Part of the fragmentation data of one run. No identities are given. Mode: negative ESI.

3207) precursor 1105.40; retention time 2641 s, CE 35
mz,intensity
794.22,66
1046.12,100
1087.95,73
1095.99,41
1101.03,94

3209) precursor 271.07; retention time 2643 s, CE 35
mz,intensity
225.10,100
228.91,3
253.08,25

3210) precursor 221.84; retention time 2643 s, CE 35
mz,intensity
175.16,3
177.04,17
177.79,5
186.03,4
191.89,3
201.90,4
203.27,67
203.96,100
205.26,8
208.21,5
221.93,20

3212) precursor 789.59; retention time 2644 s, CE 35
mz,intensity
474.30,12
648.05,33
685.66,7
742.82,6
743.78,65
753.35,100
770.87,21
772.13,13
774.94,30
775.87,22
781.09,11

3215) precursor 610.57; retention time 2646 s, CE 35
mz,intensity
476.07,48
518.80,41
522.14,32
541.98,19
551.01,28
563.92,29
565.78,19
579.66,13
585.97,9
591.97,20
592.86,100
594.00,40
610.80,94

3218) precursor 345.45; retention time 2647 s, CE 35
mz,intensity
127.82,3
171.24,6
201.86,5
207.11,5
211.03,7
221.36,4
251.19,7
256.94,15
272.87,10
281.00,20
289.98,7
299.18,25
300.14,9
301.09,46
303.14,11
308.12,5
309.02,9
310.12,55
315.37,6
327.16,100
328.21,25
331.30,5

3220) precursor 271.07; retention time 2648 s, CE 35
mz,intensity
209.23,2
225.13,100
227.13,4
253.14,18

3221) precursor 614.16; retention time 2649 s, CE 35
mz,intensity
357.09,13
399.28,3
435.01,5
437.69,7
500.84,11
527.84,16
547.08,18
555.69,30
567.95,63
568.90,12
581.32,46
583.39,45
585.59,10
590.70,14
595.58,100
596.70,30
613.94,4

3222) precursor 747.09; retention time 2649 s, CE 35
mz,intensity
338.55,12
489.05,24
496.49,7
658.36,13
682.73,5
684.55,18
686.19,27
687.06,3
700.90,35
717.32,7
729.02,100
747.29,4

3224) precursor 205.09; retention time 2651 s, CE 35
mz,intensity
187.05,100

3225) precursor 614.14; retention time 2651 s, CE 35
mz,intensity
449.10,7
484.27,8
545.95,7
549.87,10
556.87,11
562.83,67
567.88,64
570.45,5
577.82,11
583.10,39
585.66,23
592.58,9
595.82,64
596.74,100
598.84,18
605.28,32

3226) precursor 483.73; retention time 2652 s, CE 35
mz,intensity
280.99,36
283.24,4
311.88,5
336.05,7
358.06,18
365.18,14
386.79,29
387.46,10
388.19,6
390.84,5
395.74,15
401.00,7
411.34,6
415.98,5
420.95,36
423.78,9
427.90,14
437.02,56
438.21,38
438.94,25
440.23,26
457.03,15
465.31,44
466.03,100
467.06,23
474.39,46

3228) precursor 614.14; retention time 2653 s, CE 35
mz,intensity
384.34,11
389.42,11
455.08,35
567.45,52
570.28,28
576.61,16
590.96,14
593.52,47
595.64,100
596.46,40
614.20,15

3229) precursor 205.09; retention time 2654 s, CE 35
mz,intensity
187.02,100

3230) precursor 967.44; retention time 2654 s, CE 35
mz,intensity
628.90,78
806.98,21
878.51,24
879.67,23
899.07,19
925.72,27
934.18,95
945.75,100
950.08,75
956.46,70

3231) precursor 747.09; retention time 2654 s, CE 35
mz,intensity
337.18,10
651.12,30
701.01,44
718.14,69
719.65,16
728.35,29
729.00,42
731.76,94
746.98,100

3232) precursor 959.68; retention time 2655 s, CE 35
mz,intensity
772.07,100
786.25,55
920.49,53
940.07,11
941.20,46

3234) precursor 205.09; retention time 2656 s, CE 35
mz,intensity
187.06,100
189.07,2

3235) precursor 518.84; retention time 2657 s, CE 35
mz,intensity
305.14,14
392.98,10
402.11,18
421.14,47
422.23,45
423.08,7
450.73,61
455.44,8
472.06,22
473.09,100
474.95,9
478.93,23
481.02,33
482.68,18
483.38,59
493.07,37
499.99,29
501.03,93
501.69,68
509.91,71

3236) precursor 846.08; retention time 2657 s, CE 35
mz,intensity
651.71,27
764.31,44
782.92,35
801.65,66
809.83,100
829.95,67

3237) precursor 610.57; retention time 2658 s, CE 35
mz,intensity
301.96,23
306.27,45
342.96,37
410.35,10
420.10,29
423.39,39
437.84,14
514.93,9
526.83,16
537.06,17
538.23,19
547.86,13
548.81,38
557.30,41
563.68,33
565.70,25
567.41,16
568.21,4
573.92,7
591.24,50
592.33,100
592.94,30
601.95,23
610.66,7

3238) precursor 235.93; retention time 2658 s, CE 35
mz,intensity
145.96,100
191.10,17
191.93,12
217.06,7
218.07,8
220.95,2

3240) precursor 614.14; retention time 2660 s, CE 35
mz,intensity
383.35,33
414.22,14
443.86,26
488.61,37
494.91,9
524.13,100
527.92,30
558.28,19
565.86,36
568.11,13
568.81,27
571.63,26
573.99,55
577.85,37
579.06,16
587.35,83
596.13,66
597.06,44
599.90,18
607.40,44
613.84,12

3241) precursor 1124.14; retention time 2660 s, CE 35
mz,intensity
948.46,22
1069.41,36
1083.55,100
1123.76,51

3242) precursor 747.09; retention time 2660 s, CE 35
mz,intensity
618.41,55
667.55,26
669.63,21
687.09,22
700.72,50
701.62,16
703.28,30
724.04,100
729.13,65
737.78,45

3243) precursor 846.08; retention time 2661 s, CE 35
mz,intensity
754.59,100
771.95,20
788.86,7
818.92,31
827.78,70

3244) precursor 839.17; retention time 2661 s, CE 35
mz,intensity
754.41,64
793.67,55
798.47,8
806.47,100
834.63,78

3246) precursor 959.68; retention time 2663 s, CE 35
mz,intensity
844.76,77
895.47,36
899.87,83
913.57,41
915.59,45
941.22,47
942.24,100
950.53,22

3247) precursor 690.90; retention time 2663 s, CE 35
mz,intensity
559.30,11
630.57,57
644.96,39
665.59,7
667.02,14
672.97,100
690.65,56

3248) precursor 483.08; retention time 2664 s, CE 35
mz,intensity
193.07,15
216.95,15
258.28,12
315.21,8
363.48,4
387.97,3
392.93,13
400.74,5
409.87,9
415.02,5
425.09,24
435.84,8
437.07,100
439.07,30
442.20,7
447.31,32
465.27,33
467.91,5

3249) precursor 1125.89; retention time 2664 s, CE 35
mz,intensity
1051.06,19
1081.49,41
1086.78,100

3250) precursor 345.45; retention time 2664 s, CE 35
mz,intensity
97.09,11
146.91,11
171.10,14
183.12,10
201.27,8
203.89,17
211.02,22
218.69,8
225.38,9
250.30,14
265.14,13
277.03,20
281.04,54
282.94,26
284.06,16
288.08,20
299.26,73
300.19,21
301.10,28
301.90,39
304.02,14
308.31,40
309.20,33
310.18,30
316.99,34
318.26,11
327.20,100
328.22,15

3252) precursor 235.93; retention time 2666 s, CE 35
mz,intensity
102.01,2
145.80,100
191.11,12
191.80,22
207.25,3
217.26,12
218.08,7
220.80,3

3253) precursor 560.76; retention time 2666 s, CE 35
mz,intensity
282.10,4
382.30,8
417.65,4
454.16,7
464.14,4
473.88,4
486.23,27
497.26,6
499.10,12
512.95,10
514.11,19
515.09,33
522.65,4
532.92,7
542.09,6
542.93,100
543.80,23
545.91,13
551.32,31
560.75,7

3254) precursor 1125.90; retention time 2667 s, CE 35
mz,intensity
1099.82,39
1108.59,100

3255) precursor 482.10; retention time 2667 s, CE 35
mz,intensity
203.99,11
290.78,42
351.40,20
376.19,12
386.40,6
393.04,66
394.08,12
395.10,45
400.23,22
409.84,25
411.27,7
435.46,51
436.22,6
437.80,4
439.25,15
440.24,16
445.95,14
459.17,44
462.26,44
463.82,100
466.87,8

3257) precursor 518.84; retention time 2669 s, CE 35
mz,intensity
159.99,11
274.02,17
291.15,16
312.96,5
412.98,62
428.39,32
430.79,23
455.98,12
472.98,95
475.15,14
482.23,39
499.13,17
500.87,100

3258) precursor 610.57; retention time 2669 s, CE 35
mz,intensity
367.21,15
392.10,17
496.63,38
504.11,4
514.37,15
522.29,31
536.23,15
548.81,9
563.85,15
564.75,100
565.55,34
567.15,4
574.48,40
587.91,35
592.96,30
594.97,28
597.20,17
610.69,17

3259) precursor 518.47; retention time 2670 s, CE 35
mz,intensity
354.94,32
372.14,7
379.43,14
387.09,18
401.16,14
438.19,15
444.29,31
449.90,23
458.97,16
471.80,19
472.86,59
482.25,14
490.80,7
493.02,13
499.03,5
500.18,100
509.98,6

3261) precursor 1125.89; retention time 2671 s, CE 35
mz,intensity
1096.04,100
1107.94,41
1116.80,82

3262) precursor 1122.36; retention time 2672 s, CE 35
mz,intensity
1003.77,28
1104.15,40
1122.50,100

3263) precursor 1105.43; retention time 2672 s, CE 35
mz,intensity
760.59,17
849.38,6
858.16,17
872.25,68
1035.93,100
1066.01,15
1086.12,14

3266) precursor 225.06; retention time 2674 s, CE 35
mz,intensity
207.00,100

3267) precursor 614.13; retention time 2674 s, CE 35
mz,intensity
358.16,13
437.99,18
466.31,16
517.73,9
544.85,67
545.83,22
546.72,32
557.93,26
567.83,71
570.92,19
571.65,30
573.20,13
576.80,41
578.37,71
581.89,100
587.86,11
596.05,26
598.95,75
605.65,7
614.46,25

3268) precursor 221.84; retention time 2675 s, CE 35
mz,intensity
160.05,4
202.93,15
203.85,100
205.07,6
206.24,4
207.07,5
221.89,16

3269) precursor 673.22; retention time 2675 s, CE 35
mz,intensity
421.21,8
576.88,99
601.49,100
604.85,67
618.89,11
621.37,34
626.68,45
628.48,23
632.17,33
650.23,23
653.87,31
655.28,90
663.25,8
663.98,85

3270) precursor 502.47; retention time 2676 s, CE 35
mz,intensity
216.79,26
319.97,6
324.26,15
371.12,5
377.35,26
390.94,20
405.31,10
406.25,40
410.38,12
422.34,28
440.07,27
448.44,20
455.99,45
456.83,12
457.89,5
463.92,12
465.93,41
472.62,7
475.56,7
483.85,100
484.63,37
485.30,9
502.23,19

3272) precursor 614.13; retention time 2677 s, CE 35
mz,intensity
426.93,40
457.93,27
469.47,17
521.71,9
524.90,20
530.06,27
546.17,14
556.13,21
567.73,66
569.76,32
573.99,61
577.34,20
586.86,13
587.62,15
590.77,11
595.89,100
596.98,21
604.71,19

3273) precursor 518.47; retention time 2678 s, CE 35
mz,intensity
207.37,20
294.66,13
398.22,9
402.97,18
419.35,43
422.67,15
429.50,12
430.18,22
444.90,18
446.87,38
450.11,71
451.14,18
456.73,64
459.10,8
462.71,40
471.86,29
472.70,35
474.83,100
476.38,8
489.01,14
491.02,15
499.74,35
500.87,35
502.96,15
508.73,60
509.42,91

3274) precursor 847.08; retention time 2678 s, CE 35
mz,intensity
763.26,58
782.59,61
800.63,100
801.64,68
802.85,37
824.72,73
825.73,98
828.69,31

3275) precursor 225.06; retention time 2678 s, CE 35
mz,intensity
207.11,100

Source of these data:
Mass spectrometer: LTQ-FT (Thermo Fisher Scientific)
Sample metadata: blank injection
Study: LC-MS analysis of parsley
Repository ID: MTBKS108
